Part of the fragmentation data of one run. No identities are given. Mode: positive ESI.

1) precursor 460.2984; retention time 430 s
main peaks (>20%): 133.092	255.140	351.694	384.413	457.285	458.323	460.293
other peaks (<20%): 87.046	232.125	250.195	313.277	331.204	405.321	449.303

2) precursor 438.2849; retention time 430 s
main peaks (>20%): 438.286
other peaks (<20%): 98.980	122.081	123.115	285.144	299.198	316.881	353.237	353.271	355.188	381.322	399.193	418.345	427.308

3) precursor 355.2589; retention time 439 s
main peaks (>20%): 337.205	355.261
other peaks (<20%): 123.116	129.072	157.121	209.181	252.140	265.258	268.124	288.915	319.226	337.089	339.317	353.281

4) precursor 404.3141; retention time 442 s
main peaks (>20%): 196.134	404.316
other peaks (<20%): 109.094	135.119	153.126	158.124	185.009	195.101	229.201	270.257	278.820	365.174	387.323	391.334

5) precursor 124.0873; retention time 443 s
main peaks (>20%): 124.089
other peaks (<20%): 80.363

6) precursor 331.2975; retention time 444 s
main peaks (>20%): 95.020	117.073	205.038	223.066	267.215	279.121	291.087	294.202	295.310	297.804	329.185	331.300
other peaks (<20%): 304.159	313.285

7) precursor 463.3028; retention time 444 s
main peaks (>20%): 229.154	270.110	288.133	461.190	463.297
other peaks (<20%): 137.133	268.289	313.267	327.402	401.322	423.223	445.251	446.246	460.408

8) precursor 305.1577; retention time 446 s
main peaks (>20%): 305.158
other peaks (<20%): 271.125	285.294	303.234

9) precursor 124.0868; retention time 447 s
main peaks (>20%): 124.087
other peaks (<20%): 97.075

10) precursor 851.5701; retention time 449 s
main peaks (>20%): 851.564
other peaks (<20%): 133.080	276.986	372.225	504.289	520.282	596.327	699.213	752.508	787.429	808.006	834.526	849.584	849.631

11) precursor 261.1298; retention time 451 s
main peaks (>20%): 261.131
other peaks (<20%): 167.874

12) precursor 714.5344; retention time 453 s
main peaks (>20%): 85.067	149.093	283.264	284.256	284.292	309.277	311.298	312.288	336.230	397.806	570.306	629.741	693.740	714.527

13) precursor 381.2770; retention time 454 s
main peaks (>20%): 381.276
other peaks (<20%): 135.120	139.996	208.004	232.853	252.056	298.196	309.095	339.290	340.917

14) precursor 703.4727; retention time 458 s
main peaks (>20%): 701.479
other peaks (<20%): 189.040	219.208	250.180	255.225	290.146	370.227	381.269	491.230	565.053	643.593	700.454	700.925	703.466

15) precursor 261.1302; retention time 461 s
main peaks (>20%): 261.130
other peaks (<20%): 116.034	184.888	196.961	237.898	251.911

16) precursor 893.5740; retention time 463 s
main peaks (>20%): 95.086	413.137	623.643	637.780	743.368	753.632	793.508	794.507	808.502	827.291	830.504	861.532	862.558	893.572

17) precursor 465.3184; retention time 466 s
main peaks (>20%): 339.122	377.216	465.319
other peaks (<20%): 124.086	133.086	137.059	142.938	184.124	185.076	189.161	312.299	313.270	428.329	437.224

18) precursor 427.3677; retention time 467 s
main peaks (>20%): 109.142	110.094	149.131	153.105	154.102	173.140	215.178	243.207	259.985	298.273	367.329	379.854	385.363	427.370

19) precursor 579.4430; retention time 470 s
main peaks (>20%): 311.293	579.449
other peaks (<20%): 119.075	189.112	240.922	283.174	312.293	341.252	366.761	386.325	411.215	429.367	483.314	555.021

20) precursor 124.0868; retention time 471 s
main peaks (>20%): 124.088
other peaks (<20%): 123.092	124.038	124.464

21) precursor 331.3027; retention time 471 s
main peaks (>20%): 85.109	125.075	131.086	277.214	284.806	310.858	313.292	314.290	331.304
other peaks (<20%): 127.104	152.014	286.821	329.223

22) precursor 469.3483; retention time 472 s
main peaks (>20%): 226.211	469.348
other peaks (<20%): 145.048	157.088	242.901	269.258	284.810	288.215	305.771	335.962	340.289	400.809	451.447	452.365

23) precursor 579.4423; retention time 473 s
main peaks (>20%): 311.295
other peaks (<20%): 162.139	184.894	192.181	199.168	278.168	282.148	312.300	419.494	513.073	532.743	534.366	544.379	579.435

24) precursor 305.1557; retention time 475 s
main peaks (>20%): 305.158
other peaks (<20%): 113.050	173.140	217.883	242.868	245.095	257.891	264.881	303.131

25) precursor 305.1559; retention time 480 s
main peaks (>20%): 305.158
other peaks (<20%): 89.063	135.114	147.175	162.902	163.907	216.897	260.900	280.916	282.906	287.180	303.142

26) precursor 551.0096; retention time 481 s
main peaks (>20%): 95.012	148.002	199.169	247.932	359.787	480.992	509.982	510.967	529.001	529.479	536.998	537.507	539.494	540.487

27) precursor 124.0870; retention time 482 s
main peaks (>20%): 124.086
other peaks (<20%): 123.093	124.038

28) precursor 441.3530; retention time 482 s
main peaks (>20%): 153.129	178.968	215.182	237.139	273.099	303.842	324.805	370.837	373.231	397.755	439.323
other peaks (<20%): 138.164	175.143	346.727

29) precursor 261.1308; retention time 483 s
main peaks (>20%): 261.129
other peaks (<20%): 184.100	194.926

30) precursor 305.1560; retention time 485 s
main peaks (>20%): 305.159
other peaks (<20%): 171.110	173.136	240.913	303.134

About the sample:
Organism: Homo sapiens
Mass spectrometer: maXis
Method: C18 reverse phase, ESI positive, maXis
Material: facial skin swab
Clinical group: healthy
Extract: ethanol-water 1:1
Title: Shiseido skin samples
Repository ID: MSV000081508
